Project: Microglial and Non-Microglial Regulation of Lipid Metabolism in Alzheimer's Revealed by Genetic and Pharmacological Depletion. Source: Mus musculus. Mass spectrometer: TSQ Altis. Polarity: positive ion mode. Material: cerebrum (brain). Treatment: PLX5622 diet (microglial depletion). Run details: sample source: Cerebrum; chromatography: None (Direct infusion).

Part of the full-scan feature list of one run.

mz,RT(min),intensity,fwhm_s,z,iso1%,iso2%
634.3,5.54,1.6e5,21,-,-,-
858.1,5.54,1.6e5,7,-,-,-
977.0,5.54,1.5e5,14,-,-,-
995.1,5.54,1.5e5,15,1,81,-
652.2,5.54,1.4e5,22,-,-,-
974.2,5.54,1.4e5,13,-,-,-
888.7,5.56,2.1e5,35,-,-,-
647.5,5.56,2.0e5,31,-,-,-
663.7,5.56,1.8e5,30,-,-,-
666.4,5.56,1.5e5,38,-,-,-
626.5,5.56,1.4e5,13,-,-,-
929.0,5.57,1.5e5,6,-,-,-
995.6,5.57,1.5e5,26,-,-,-
919.5,5.58,1.9e5,47,-,-,-
912.2,5.58,1.8e5,18,-,-,-
915.6,5.58,1.7e5,46,-,-,-
923.9,5.58,1.7e5,20,-,-,-
655.4,5.58,1.6e5,31,-,-,-
921.9,5.58,1.3e5,24,-,-,-
637.8,5.58,1.3e5,6,-,-,-
878.6,5.60,2.0e5,18,-,-,-
715.2,5.60,1.8e5,17,-,-,-
662.3,5.60,1.8e5,19,-,-,-
971.9,5.60,1.7e5,21,-,-,-
649.5,5.60,1.6e5,41,-,-,-
991.5,5.60,1.5e5,30,-,-,-
975.1,5.60,1.5e5,7,-,-,-
861.2,5.60,1.5e5,4,-,-,-
967.2,5.60,1.4e5,10,-,-,-
635.8,5.60,1.4e5,14,-,-,-
908.8,5.61,1.6e5,18,-,-,-
616.1,5.61,1.6e5,8,-,-,-
666.0,5.61,1.4e5,10,-,-,-
707.2,5.62,2.4e5,14,-,-,-
708.2,5.62,1.9e5,5,-,-,-
918.9,5.62,1.6e5,12,-,-,-
612.8,5.62,1.5e5,17,-,-,-
959.4,5.62,1.5e5,13,-,-,-
953.1,5.62,1.5e5,19,-,-,-
946.3,5.62,1.4e5,6,-,-,-
955.3,5.62,1.3e5,8,-,-,-
867.2,5.62,1.2e5,6,-,-,-
883.6,5.64,1.8e5,27,-,-,-
625.1,5.64,1.7e5,6,-,-,-
973.2,5.64,1.7e5,17,-,-,-
944.6,5.64,1.6e5,10,-,-,-
628.4,5.64,1.5e5,38,-,-,-
956.1,5.64,1.4e5,6,-,-,-
686.7,5.65,1.8e5,6,-,-,-
892.9,5.65,1.7e5,8,-,-,-
879.1,5.65,1.6e5,6,-,-,-
879.9,5.65,1.5e5,7,-,-,-
668.1,5.65,1.5e5,7,-,-,-
965.0,5.65,1.5e5,6,-,-,-
721.1,5.66,2.0e5,6,-,-,-
893.8,5.66,1.8e5,14,-,-,-
910.7,5.66,1.8e5,10,-,-,-
921.5,5.66,1.7e5,10,-,-,-
903.2,5.66,1.5e5,13,-,-,-
968.4,5.66,1.5e5,15,-,-,-
988.1,5.66,1.4e5,7,-,-,-
949.6,5.66,1.4e5,7,-,-,-
889.6,5.68,2.1e5,31,-,-,-
600.9,5.68,2.1e5,8,-,-,-
891.6,5.68,1.9e5,46,-,-,-
886.2,5.68,1.9e5,14,-,-,-
999.1,5.68,1.9e5,19,-,-,-
632.6,5.68,1.8e5,24,-,-,-
648.0,5.68,1.8e5,6,-,-,-
908.2,5.68,1.6e5,15,-,-,-
888.0,5.68,1.5e5,16,-,-,-
938.9,5.68,1.3e5,8,-,-,-
655.7,5.68,1.3e5,6,-,-,-
671.2,5.69,1.9e5,9,-,-,-
899.1,5.69,1.9e5,12,-,-,-
976.1,5.69,1.7e5,21,-,-,-
671.9,5.69,1.7e5,7,-,-,-
966.9,5.69,1.6e5,10,-,-,-
605.8,5.69,1.5e5,5,-,-,-
646.4,5.69,1.5e5,30,-,-,-
897.3,5.70,2.3e5,15,-,-,-
873.3,5.70,1.8e5,25,-,-,-
870.0,5.70,1.7e5,23,-,-,-
947.4,5.70,1.6e5,34,-,-,-
924.7,5.70,1.6e5,19,-,-,-
904.8,5.70,1.6e5,10,-,-,-
940.3,5.70,1.6e5,9,-,-,-
992.1,5.70,1.1e5,12,-,-,-
862.3,5.72,2.2e5,9,-,-,-
726.7,5.72,2.0e5,11,-,-,-
605.1,5.72,1.8e5,6,-,-,-
641.5,5.72,1.8e5,14,-,-,-
992.8,5.72,1.5e5,10,-,-,-
910.0,5.72,1.4e5,15,-,-,-
921.0,5.72,1.2e5,12,-,-,-
957.8,5.72,1.2e5,34,-,-,-
984.9,5.72,1.1e5,14,-,-,-
690.5,5.73,2.3e5,22,-,-,-
882.3,5.73,2.1e5,12,-,-,-
895.5,5.73,2.0e5,34,-,-,-
